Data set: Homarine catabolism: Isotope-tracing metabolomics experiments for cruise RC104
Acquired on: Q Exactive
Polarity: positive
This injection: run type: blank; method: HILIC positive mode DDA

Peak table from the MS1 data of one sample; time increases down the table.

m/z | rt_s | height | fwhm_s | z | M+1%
83.0552 | 11 | 5.9e3 | 13 | - | -
709.5145 | 18 | 5.9e3 | 28 | - | -
267.1718 | 23 | 5.8e3 | 35 | - | -
179.1179 | 29 | 6.1e3 | 31 | - | -
94.5470 | 36 | 1.2e4 | 12 | - | -
209.1538 | 38 | 5.9e3 | 16 | - | -
261.1432 | 38 | 5.6e3 | 33 | - | -
213.0940 | 42 | 6.8e3 | 37 | - | -
82.5377 | 43 | 7.0e3 | 32 | - | -
126.1027 | 49 | 5.6e3 | 46 | - | -
94.5471 | 52 | 1.1e4 | 18 | - | -
228.1231 | 63 | 5.7e3 | 30 | - | -
162.1107 | 66 | 5.8e3 | 64 | - | -
250.9878 | 67 | 5.8e3 | 16 | - | -
347.3056 | 70 | 8.0e3 | 33 | - | -
245.1495 | 70 | 5.8e3 | 10 | - | -
330.2637 | 72 | 6.9e3 | 28 | - | -
222.1488 | 73 | 6.3e3 | 27 | - | -
170.1540 | 73 | 5.7e3 | 18 | - | -
416.2145 | 78 | 6.4e3 | 16 | - | -
128.0820 | 78 | 6.1e3 | 12 | - | -
460.2689 | 79 | 2.7e4 | 24 | 1 | 31
77.0393 | 80 | 5.6e3 | 12 | - | -
586.2705 | 82 | 2.2e4 | 21 | - | -
415.2112 | 82 | 2.2e4 | 28 | - | -
522.2939 | 82 | 1.3e4 | 24 | - | -
382.2797 | 82 | 1.2e4 | 19 | - | -
442.3374 | 82 | 1.0e4 | 21 | - | -
462.2360 | 82 | 1.0e4 | 24 | - | -
243.6845 | 84 | 1.8e4 | 31 | - | -
293.1906 | 84 | 1.3e4 | 22 | - | -
411.1669 | 84 | 6.7e3 | 9 | - | -
479.2996 | 85 | 2.5e4 | 14 | - | -
456.2236 | 85 | 2.0e4 | 10 | - | -
331.2089 | 85 | 1.9e4 | 15 | - | -
404.1949 | 85 | 1.7e4 | 12 | - | -
473.2644 | 85 | 8.4e3 | 21 | - | -
367.2688 | 86 | 1.6e4 | 24 | - | -
346.1529 | 86 | 6.1e3 | 6 | - | -
352.2692 | 86 | 6.0e3 | 10 | - | -
